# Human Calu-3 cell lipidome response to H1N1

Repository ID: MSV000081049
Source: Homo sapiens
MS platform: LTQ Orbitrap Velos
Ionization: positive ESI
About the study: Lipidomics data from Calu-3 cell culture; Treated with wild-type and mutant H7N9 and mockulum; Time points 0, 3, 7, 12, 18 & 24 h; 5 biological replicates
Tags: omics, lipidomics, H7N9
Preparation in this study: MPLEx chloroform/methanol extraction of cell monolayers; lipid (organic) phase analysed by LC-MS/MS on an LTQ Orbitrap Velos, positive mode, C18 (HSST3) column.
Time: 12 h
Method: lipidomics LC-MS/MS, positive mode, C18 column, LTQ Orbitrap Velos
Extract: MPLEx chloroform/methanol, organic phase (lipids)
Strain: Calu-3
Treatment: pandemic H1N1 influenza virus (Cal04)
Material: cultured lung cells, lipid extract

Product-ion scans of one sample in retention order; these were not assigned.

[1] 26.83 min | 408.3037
#m/z  abundance
220.1716  6.8
221.1108  100.0
222.0898  28.6
249.2568  31.5
250.1663  81.8
266.1115  81.0
267.0634  3.9
295.2696  3.5
320.3120  2.7
334.2524  5.0
346.4078  3.5
348.3761  2.9
362.3793  67.5
370.1132  3.4
373.3726  3.9
390.2713  40.8
391.2381  26.1
406.3660  22.2

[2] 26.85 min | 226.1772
#m/z  abundance
149.1603  2.2
163.1158  4.0
173.0882  30.5
191.1765  38.2
208.1371  100.0
209.1226  68.9

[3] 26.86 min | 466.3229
#m/z  abundance
155.0083  3.7
294.3116  100.0
312.3217  43.4
392.2871  11.8
448.3122  19.7
466.3220  20.3

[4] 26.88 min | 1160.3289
#m/z  abundance
333.8915  4.5
376.0342  4.3
393.8672  5.7
436.0103  6.7
522.0440  20.3
568.0045  20.8
573.0233  2.4
600.0299  100.0

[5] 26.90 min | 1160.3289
#m/z  abundance
522.1591  7.5
600.1447  71.8
656.1329  100.0
657.0443  3.9
1077.4675  11.8

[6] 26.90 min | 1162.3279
#m/z  abundance
135.0539  2.2
172.0452  2.3
335.8954  3.3
395.8615  4.2
407.7333  2.3
438.0064  8.7
524.0431  15.5
570.0042  22.1
579.5858  2.1
585.1765  2.1
600.0273  5.8
601.0348  6.0
602.0282  100.0
1158.0884  2.0

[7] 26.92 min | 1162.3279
#m/z  abundance
395.8989  2.9
524.0932  5.8
569.9822  5.6
600.1445  2.4
601.2257  5.0
602.0657  68.2
656.1514  5.8
658.0345  100.0
658.6777  2.9
1079.3295  10.2

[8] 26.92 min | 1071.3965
#m/z  abundance
93.0058  4.4
106.8605  5.6
130.9502  3.5
144.1875  3.8
150.0196  4.0
171.1481  4.0
176.9401  5.0
304.9348  15.4
347.0796  13.7
433.1129  72.9
459.3191  4.0
479.0740  41.7
497.0850  7.6
511.0982  100.0
529.1038  10.5
559.1924  4.6
841.4716  4.0
858.1398  3.6

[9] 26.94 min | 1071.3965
#m/z  abundance
346.9719  5.5
433.2462  46.7
479.1388  21.6
511.2255  88.7
567.1736  100.0
568.0387  4.3
720.2421  2.7
881.2863  8.4
927.4260  10.3
937.5640  14.1
959.4014  27.5
960.4771  2.2
970.8989  3.2
983.3414  8.8
986.3640  3.4
1015.3905  97.4
1039.4935  10.3
1053.7247  2.3

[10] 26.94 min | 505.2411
#m/z  abundance
97.0037  12.1
117.0085  41.7
147.0186  12.8
149.0341  57.6
165.0288  12.6
179.0442  46.9
215.0801  41.6
243.0150  23.6
267.1106  26.3
271.1420  100.0
323.1730  12.8
361.0916  10.9
379.2351  19.1
409.2443  34.6
417.1529  25.6
427.2545  15.6
473.2146  22.5
505.2406  79.3

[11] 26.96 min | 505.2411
#m/z  abundance
179.0432  7.6
271.1522  12.9
285.2373  7.7
379.2694  18.8
409.2767  34.8
417.1008  31.4
427.3633  14.1
431.1969  16.3
445.2407  8.4
447.3600  7.6
449.2758  35.5
460.4233  14.7
469.4009  10.2
473.1980  100.0
487.2724  28.7
488.3934  19.4
489.1143  26.3
496.6685  8.2

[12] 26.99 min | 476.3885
#m/z  abundance
133.0842  18.6
177.1091  4.5
195.1212  2.4
223.9747  7.4
224.9758  16.6
309.2743  100.0
473.1914  2.9

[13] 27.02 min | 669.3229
#m/z  abundance
165.0287  6.3
195.0388  100.0
307.1051  4.2
363.1671  12.4
501.1368  3.2
557.1977  39.2
613.2596  34.2
669.3210  8.6

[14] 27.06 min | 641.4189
#m/z  abundance
193.1497  3.5
203.1696  6.6
219.1224  100.0
313.1519  3.4
401.2809  3.0
417.2318  7.0
456.0343  2.5
521.2584  7.6
556.1496  5.5
559.3082  2.4
581.4340  4.2
583.4539  2.7
585.3252  12.4
598.7225  2.5
605.2956  2.7
620.2338  2.5
623.4299  12.7
624.4109  8.7

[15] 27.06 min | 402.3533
#m/z  abundance
98.0951  2.9
116.1054  3.2
156.1360  14.4
174.1463  99.8
269.2437  75.0
283.2590  4.9
384.3426  5.5
402.3521  100.0

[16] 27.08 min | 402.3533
#m/z  abundance
156.1420  4.6
174.1015  53.5
269.2146  100.0
283.2954  9.7
366.2887  3.8
384.3155  15.8
385.2791  2.5

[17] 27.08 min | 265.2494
#m/z  abundance
93.0687  3.0
95.0844  13.0
97.1000  12.0
107.0840  4.6
109.0997  11.3
111.1155  5.5
121.0996  8.7
123.1152  5.7
135.1148  11.1
149.1302  8.1
163.1456  5.1
177.1615  4.1
191.1765  3.5
222.9734  100.0
223.9749  76.7
224.9756  8.6
247.2384  17.2
265.2476  51.6

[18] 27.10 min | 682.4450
#m/z  abundance
90.0622  2.8
117.0891  5.2
133.0842  38.0
134.0878  5.2
177.1095  11.5
184.0705  5.2
223.2178  2.5
313.3022  2.6
353.1828  27.4
387.8797  3.3
409.4949  2.6
438.8914  2.7
525.2117  4.0
575.7941  3.1
581.2067  4.0
581.2760  45.1
637.3336  100.0
651.4769  2.6

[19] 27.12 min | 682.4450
#m/z  abundance
325.8555  2.3
385.3809  2.5
400.1977  3.8
444.4424  2.9
497.0686  2.5
503.2061  2.7
547.2753  6.9
547.9487  3.2
588.2168  3.4
597.4014  2.5
637.4139  100.0
638.5336  2.8
647.0473  4.3
652.1194  4.8
655.1856  2.5
664.7236  10.9
665.5211  8.0
673.6517  72.4

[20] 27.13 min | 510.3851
#m/z  abundance
104.1057  100.0
124.9981  3.4
167.9773  4.0
184.0706  16.8
449.2339  6.8
510.3839  42.6

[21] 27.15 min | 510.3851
#m/z  abundance
104.0390  17.8
167.9830  8.0
184.0947  3.3
433.3289  2.8
449.2438  100.0
451.3146  4.6
492.3952  11.3
493.3558  13.2
502.0087  2.1

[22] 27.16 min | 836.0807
#m/z  abundance
629.7312  2.6
650.5656  2.2
651.8080  3.1
747.6322  7.4
748.5433  58.2
749.6121  17.8
776.6079  7.0
777.8365  5.1
817.7426  3.9
819.0931  100.0
819.9409  4.3

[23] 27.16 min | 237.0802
#m/z  abundance
116.9665  100.0
134.9768  10.7
152.9871  3.2
195.0333  80.3
237.0809  3.1

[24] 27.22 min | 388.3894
#m/z  abundance
119.0840  85.0
121.0632  2.1
165.0886  3.4
259.1292  3.2
268.2960  22.4
270.3117  3.6
388.3885  100.0

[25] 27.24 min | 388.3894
#m/z  abundance
119.0106  57.4
138.0980  3.2
238.1812  4.1
259.0861  46.6
268.2714  100.0
270.3325  31.4
282.3307  4.1
283.2983  3.9
306.2285  3.4
312.1001  2.8
315.1447  69.7
328.1272  5.2
343.9478  3.4
346.2398  2.9
352.3165  5.8
353.2602  3.2
370.3639  34.2
371.2427  70.0

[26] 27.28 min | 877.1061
#m/z  abundance
313.2756  23.8
339.1931  12.1
340.2165  13.9
577.5941  14.4
592.1240  24.1
616.6082  14.1
691.7200  49.9
727.7870  12.1
734.9240  19.6
789.5342  78.2
790.4857  22.7
791.7405  27.6
817.5934  45.0
818.6550  21.0
821.0162  13.4
833.4740  11.9
858.7424  65.3
859.6715  100.0

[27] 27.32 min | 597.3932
#m/z  abundance
219.0918  100.0
337.2020  2.2
341.2484  2.1
397.2352  2.4
447.1723  2.6
510.2553  2.2
512.2537  13.7
524.1832  9.7
537.2744  2.7
539.2932  6.7
551.4299  3.7
553.1465  4.7
579.3287  19.5
580.4011  20.0

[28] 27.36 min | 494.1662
#m/z  abundance
231.2114  9.9
364.2246  9.7
405.3029  17.7
431.4701  13.5
433.3582  19.7
434.3056  36.9
435.3986  25.0
436.4434  23.4
445.1049  32.6
450.5366  10.6
452.3762  11.4
453.2798  16.3
458.3260  14.9
459.4652  11.9
467.3878  14.5
475.4525  49.7
476.2829  100.0
477.3989  26.3

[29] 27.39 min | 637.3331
#m/z  abundance
165.0289  14.7
229.0957  2.8
239.0802  2.5
241.0591  7.6
297.1212  12.8
353.1830  100.0
393.0813  3.9
525.1538  4.7
525.2141  23.7
581.2078  8.5
581.2762  89.4
637.3337  93.5

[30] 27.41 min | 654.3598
#m/z  abundance
380.4082  2.2
468.5105  2.3
528.2552  2.3
545.3533  2.0
564.1795  2.1
566.6906  4.4
569.2271  5.4
578.4025  3.2
594.1511  3.8
598.3264  4.9
606.5367  2.5
611.5344  2.2
618.4437  2.8
622.2599  2.6
636.7703  20.5
637.3843  100.0
638.0123  9.5

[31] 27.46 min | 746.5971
#m/z  abundance
183.9750  100.0
184.9658  2.3
547.4385  5.5
561.6298  2.4
605.5342  16.3
661.1865  2.2
688.3879  2.8
703.6464  2.4
728.3816  5.1
729.5347  8.5

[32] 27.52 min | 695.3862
#m/z  abundance
110.0639  2.3
132.0028  2.3
160.7975  2.5
184.0706  10.8
256.1974  2.2
271.6974  2.6
318.1445  3.0
341.7710  2.8
353.1819  27.9
365.4418  3.2
451.2628  2.5
495.9357  2.9
525.2010  4.0
542.9183  2.5
551.7479  2.8
581.2701  44.2
637.3311  100.0
695.3851  3.8

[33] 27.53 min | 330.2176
#m/z  abundance
95.0849  7.4
97.1007  4.5
98.9829  9.4
109.1000  5.2
130.0841  5.7
148.0931  5.7
169.0826  3.8
175.9504  3.5
200.1253  3.4
210.0971  4.9
265.9356  8.0
270.2391  20.3
272.7865  3.4
282.3097  6.6
294.3109  6.6
310.8636  3.5
312.3214  100.0
320.8495  7.3

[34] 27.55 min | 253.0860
#m/z  abundance
95.0844  17.2
108.9251  50.3
109.0997  8.3
116.9665  42.7
123.1152  6.9
126.9352  9.5
132.9610  15.3
138.9907  10.4
150.9533  12.8
150.9718  6.3
168.9817  81.8
193.0005  14.1
195.0332  49.7
196.1656  5.5
197.1146  5.6
213.8439  5.0
229.9204  100.0
239.9157  27.1

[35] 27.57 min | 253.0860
#m/z  abundance
97.1031  2.6
125.0899  4.1
137.0843  4.5
141.0664  2.9
151.0975  5.1
167.0419  2.3
168.8530  7.6
175.0912  6.2
177.0647  6.5
188.9953  2.5
193.0247  35.5
194.9475  100.0
207.1321  9.6
210.9125  68.8
217.1949  9.5
235.1199  70.9

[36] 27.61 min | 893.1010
#m/z  abundance
309.2162  15.8
679.4668  14.6
685.7161  15.2
687.0569  17.3
707.6855  42.5
741.6111  16.0
755.6350  13.8
794.6608  14.7
802.5541  18.1
805.6536  100.0
806.9619  22.1
807.8800  33.9
808.6467  24.9
833.0809  73.0
833.8831  40.6
874.5935  25.3
875.5182  33.4
876.5557  22.5

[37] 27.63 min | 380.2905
#m/z  abundance
212.1039  2.2
268.1660  15.5
324.2279  11.3
380.2894  100.0

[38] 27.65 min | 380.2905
#m/z  abundance
212.1859  4.6
268.1019  100.0
324.1984  70.7
362.2679  2.7
363.2689  2.6

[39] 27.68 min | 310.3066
#m/z  abundance
126.0294  3.7
163.0662  2.7
168.0933  2.1
196.1935  3.2
206.1186  3.7
218.2010  3.0
219.2125  2.1
228.1578  100.0
229.2305  3.9
240.1921  3.4
251.1975  3.1
252.1194  6.0
265.2317  3.0
268.1920  6.7
274.2054  3.5
275.0700  5.7
292.2174  25.1
293.1199  15.2

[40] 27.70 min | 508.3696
#m/z  abundance
180.9783  25.9
184.0963  19.1
240.1068  60.3
307.2561  17.6
367.2984  15.9
445.3861  23.9
448.3096  18.0
449.3576  12.7
450.1841  10.6
451.0423  12.9
452.3118  14.7
462.3236  12.3
463.4853  14.6
466.2242  11.7
472.1143  11.0
479.6970  15.0
490.3241  100.0
491.4214  79.5

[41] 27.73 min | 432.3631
#m/z  abundance
98.9829  100.0
133.0841  6.8
161.0338  73.9
162.0373  30.5
179.0441  28.0
180.0475  12.6
208.9501  23.1
210.9469  22.0
225.0040  16.8
226.0078  6.0
243.0146  9.5
244.0179  5.5
311.2899  63.2
312.2940  5.6
313.2970  9.6
344.0112  6.6
362.0208  9.5
376.1100  11.8

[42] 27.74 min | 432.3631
#m/z  abundance
161.0166  17.2
162.0157  6.9
179.0466  7.1
225.0593  10.9
311.3081  44.2
312.2342  13.2
313.3081  17.8
319.0072  20.3
320.0447  14.1
320.9773  100.0
321.9144  20.6
322.9218  71.6
343.0983  8.8
344.1556  8.8
375.0903  9.7
376.2148  30.4
414.2396  14.8
415.3234  74.4

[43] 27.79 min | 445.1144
#m/z  abundance
91.0531  7.6
105.0321  21.6
105.0683  10.5
117.0683  13.5
129.0682  3.5
149.0426  16.2
167.0533  2.5
223.0599  2.8
225.0393  3.4
311.2899  100.0
312.2936  28.7
324.9832  4.4
341.0128  27.8
357.0068  2.7
359.0234  42.7

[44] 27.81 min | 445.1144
#m/z  abundance
311.3604  55.0
312.2715  14.8
323.2362  2.2
341.0749  9.7
427.4162  7.5
429.0433  100.0
429.7081  2.6

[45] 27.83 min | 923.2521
#m/z  abundance
224.9704  3.6
286.9253  2.3
299.0218  10.4
304.9360  7.0
315.0175  3.2
315.0526  10.3
333.0280  6.0
333.0604  5.7
359.0757  3.1
383.0783  5.1
415.1359  3.3
437.0280  7.6
477.0587  100.0
493.0895  96.4
495.0688  6.3
511.0990  9.0
923.2500  6.2

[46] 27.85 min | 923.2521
#m/z  abundance
477.0871  15.4
493.1234  100.0
494.1593  3.1
671.2738  2.3

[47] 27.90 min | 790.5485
#m/z  abundance
184.0416  4.7
325.1884  5.9
352.3461  4.8
423.2712  6.7
462.2193  4.4
506.5206  6.4
591.3816  5.8
605.6592  100.0
649.6541  10.8
690.6835  5.5
703.3981  7.9
709.1547  5.2
731.5850  12.5
746.1683  8.6
754.1960  6.4
755.4399  5.6
760.9058  7.5
772.6742  18.9

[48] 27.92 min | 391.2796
#m/z  abundance
113.1447  22.9
148.9807  97.9
149.8097  2.6
167.0992  16.3
195.2358  2.2
251.1002  10.3
261.0331  32.8
279.1340  100.0
293.1782  2.1
331.2138  2.2
373.2599  12.6

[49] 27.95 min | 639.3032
#m/z  abundance
337.0643  7.7
338.0944  6.8
339.0545  4.1
354.2624  5.1
393.0945  9.4
394.0972  25.3
395.1160  22.9
414.0684  5.1
451.3385  4.9
470.2650  7.3
471.1787  9.9
525.2640  4.3
526.3082  4.5
527.2771  15.6
582.2880  41.3
583.2926  100.0
630.5634  23.8

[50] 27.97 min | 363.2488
#m/z  abundance
95.0843  4.4
109.0997  2.9
123.1150  2.7
135.1151  2.1
149.0212  100.0
251.0431  9.9
307.1061  8.2
313.2840  2.6
322.8489  2.3

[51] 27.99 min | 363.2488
#m/z  abundance
99.0655  15.9
148.9046  29.0
247.0235  100.0
265.1172  11.3
303.1679  2.3
307.0673  2.3
345.2126  5.4

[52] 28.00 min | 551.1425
#m/z  abundance
120.9805  2.6
138.9909  8.5
148.9865  1.4
184.0708  3.0
299.0175  4.9
373.1054  2.5
437.0273  2.1
473.1557  1.8
477.0587  20.9
493.0896  66.3
511.0995  7.6
551.1417  100.0

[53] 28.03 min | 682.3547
#m/z  abundance
95.0839  3.9
97.1000  6.0
109.1003  4.0
111.1153  4.6
117.0914  3.2
118.0628  2.9
133.0841  31.8
147.1142  2.8
177.1095  9.0
184.0702  5.5
353.1836  4.2
366.0712  3.3
393.0808  5.3
525.1685  7.1
581.2315  17.4
586.0274  4.8
601.2302  3.5
637.2928  100.0

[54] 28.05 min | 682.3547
#m/z  abundance
221.1240  3.4
297.3471  3.9
311.1898  5.2
464.2654  2.6
585.1037  4.2
597.0187  2.3
609.4603  3.3
617.3113  2.3
622.1703  5.0
624.4265  4.6
637.3119  100.0
638.1202  2.5
645.7831  2.5
650.3068  3.6
654.9377  6.0
664.4918  6.7
665.4907  44.9
673.5680  6.3

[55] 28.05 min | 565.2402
#m/z  abundance
159.0782  5.4
193.0381  3.4
213.1602  2.9
215.1397  15.1
223.0484  24.3
239.0430  4.7
241.0590  3.4
243.1707  3.3
271.2015  15.7
279.1104  20.0
297.1207  2.9
321.0244  3.6
335.1725  7.7
377.0865  10.3
397.0534  5.8
453.1165  15.7
509.1775  16.8
565.2393  100.0

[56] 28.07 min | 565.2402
#m/z  abundance
159.0659  2.2
215.0919  7.2
271.1479  12.3
279.1316  12.8
335.1867  22.7
371.0574  8.0
453.1301  10.7
507.1398  3.1
509.1519  100.0
510.2520  2.1
547.4437  7.5
548.4362  5.2

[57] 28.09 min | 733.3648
#m/z  abundance
184.0210  100.0
185.0338  3.4
547.3977  9.1
549.4497  2.9
592.8790  3.1
604.4232  5.6
613.5756  3.7
617.5852  3.4
638.2231  2.9
648.3336  4.7
660.3434  5.9
670.1464  3.1
675.2258  8.4
676.5194  3.4
690.3596  5.4
698.7544  4.4
715.4268  21.9
716.4685  7.3

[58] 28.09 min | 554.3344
#m/z  abundance
91.0531  51.6
104.1054  8.1
109.1000  3.5
117.0683  89.6
124.9980  2.4
129.0680  21.7
131.0842  3.0
140.9888  3.1
184.0706  83.1
185.0743  23.2
186.0746  9.5
199.1297  75.6
207.1137  27.1
242.9417  2.8
311.2899  100.0
335.1742  2.8
480.0615  7.9
496.0904  13.3

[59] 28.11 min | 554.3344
#m/z  abundance
117.0142  5.5
184.0278  9.8
185.1122  4.4
199.1526  9.9
207.0721  100.0
221.0963  22.3
225.1965  3.0
235.1319  3.1
311.2362  29.1
325.2327  6.7
413.3376  3.4
441.2911  8.5
469.1526  3.2
494.2264  3.8
496.2193  6.9
519.3226  42.0
536.3626  13.2
537.4237  33.9

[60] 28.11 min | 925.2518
#m/z  abundance
184.0707  3.6
283.0144  3.3
317.0534  2.8
439.0259  3.4
478.0559  5.0
479.0557  38.8
493.0920  6.3
494.0932  9.8
495.0875  100.0
513.1007  8.7
583.9706  2.2
787.9139  2.2
925.2518  35.6

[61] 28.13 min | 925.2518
#m/z  abundance
477.9254  6.1
479.1467  6.8
493.1916  22.4
494.3468  42.1
495.1307  100.0
495.9872  6.9
584.2935  6.1
665.6072  12.0
807.4707  6.4
837.4026  5.3
838.6616  7.6
840.6603  10.6
866.4935  11.0
869.5554  10.4
880.6567  5.4
882.2069  5.7
889.0479  4.9
907.5514  14.6

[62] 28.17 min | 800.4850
#m/z  abundance
184.0695  100.0
221.0072  11.3
455.4768  14.5
592.0413  14.2
592.8716  13.6
593.7540  38.4
615.5466  30.6
695.8472  9.6
713.5931  15.1
715.4557  19.2
737.1373  15.5
741.5961  16.4
756.3340  23.0
757.3986  16.4
762.9838  16.1
782.4086  56.2
783.1830  28.2
795.1678  21.8

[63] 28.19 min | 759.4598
#m/z  abundance
184.0685  21.0
217.0573  8.7
219.1038  24.5
281.1062  2.8
430.0896  2.4
468.2389  30.2
503.2269  2.4
504.2046  2.8
524.2923  100.0
564.2747  2.7
574.3053  3.4
605.6568  5.4
630.2297  70.9
686.2529  21.9
741.3236  5.2
742.3911  13.2

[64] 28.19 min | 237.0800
#m/z  abundance
116.9665  79.4
134.9768  10.2
152.9870  2.8
195.0333  100.0
227.9221  2.3
237.0802  7.3

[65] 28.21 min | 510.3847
#m/z  abundance
104.1057  100.0
124.9981  3.0
184.0706  18.3
510.3836  44.9

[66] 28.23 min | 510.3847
#m/z  abundance
104.0585  58.0
184.1051  10.7
338.3900  19.2
366.2831  11.0
367.3892  12.0
425.0804  15.9
433.4186  16.0
447.3767  17.7
449.1869  64.7
450.3170  22.9
451.4175  24.2
452.2744  25.4
454.2139  14.0
466.8787  12.5
474.3782  14.5
475.3778  10.2
492.3985  91.2
493.4652  100.0

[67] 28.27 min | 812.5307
#m/z  abundance
184.0796  3.6
207.9626  79.2
454.3141  6.9
594.4445  19.1
605.6243  94.4
627.5804  61.5
645.6857  18.4
714.6946  70.3
725.5480  100.0
726.3873  5.5
727.2960  4.2
752.5336  16.5
753.6898  22.3
768.4695  3.9
776.4833  3.4
781.2235  5.7
794.5270  14.7
795.7063  4.0

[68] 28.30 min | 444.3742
#m/z  abundance
243.1082  2.1
304.3159  4.3
311.2983  100.0
311.9905  2.2
325.3889  8.7
359.2817  3.4
384.2950  5.4
385.3198  14.5
386.1868  2.6
388.3934  6.1
399.2552  2.2
408.2602  3.5
414.2982  3.3
414.9157  3.9
426.4421  21.3
427.2851  16.6

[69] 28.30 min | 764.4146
#m/z  abundance
184.0707  3.5
219.1712  10.6
241.1532  1.2
242.0751  2.9
285.0808  6.5
300.0911  1.7
327.1638  1.7
328.0859  14.2
518.2551  1.9
546.2493  38.6
736.4194  8.2
764.4144  100.0

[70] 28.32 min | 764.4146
#m/z  abundance
285.1945  7.6
328.0739  12.7
518.3138  2.1
546.2976  100.0
547.2828  16.4
579.6202  4.6
708.3689  2.4
736.4323  25.4
737.4633  9.3
746.3844  2.8

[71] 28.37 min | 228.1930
#m/z  abundance
129.0999  2.6
175.1254  33.7
193.1454  86.4
210.1899  13.2
211.1286  100.0

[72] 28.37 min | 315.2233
#m/z  abundance
90.8890  1.2
91.0529  9.4
95.0844  1.2
117.0682  43.1
120.9803  2.3
121.1000  1.9
138.9908  4.6
147.0784  2.2
187.0723  3.8
187.1089  26.2
199.1083  1.8
212.9024  2.9
227.1393  2.6
257.8858  2.3
269.1856  3.8
274.9648  12.6
297.1777  1.4
315.2225  100.0

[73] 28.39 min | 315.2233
#m/z  abundance
81.0860  5.8
95.0058  5.0
117.0997  100.0
147.0266  7.9
177.2201  5.3
187.1338  48.8
189.0125  11.7
193.1347  9.0
213.1197  24.8
218.1144  6.4
228.1821  5.1
251.1591  5.3
255.1018  10.4
269.2530  33.0
273.1880  18.5
287.3503  8.4
297.1286  78.8
298.2774  26.5

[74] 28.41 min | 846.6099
#m/z  abundance
221.1274  5.1
477.2851  5.4
506.3255  5.0
554.3964  5.5
564.3656  18.9
591.8395  5.9
639.8091  5.5
660.9855  9.0
661.7072  100.0
738.8458  5.9
744.5562  5.5
759.5851  21.7
760.9819  12.6
762.0073  5.7
764.5695  6.6
787.5770  23.2
828.4906  10.9
829.4961  24.3
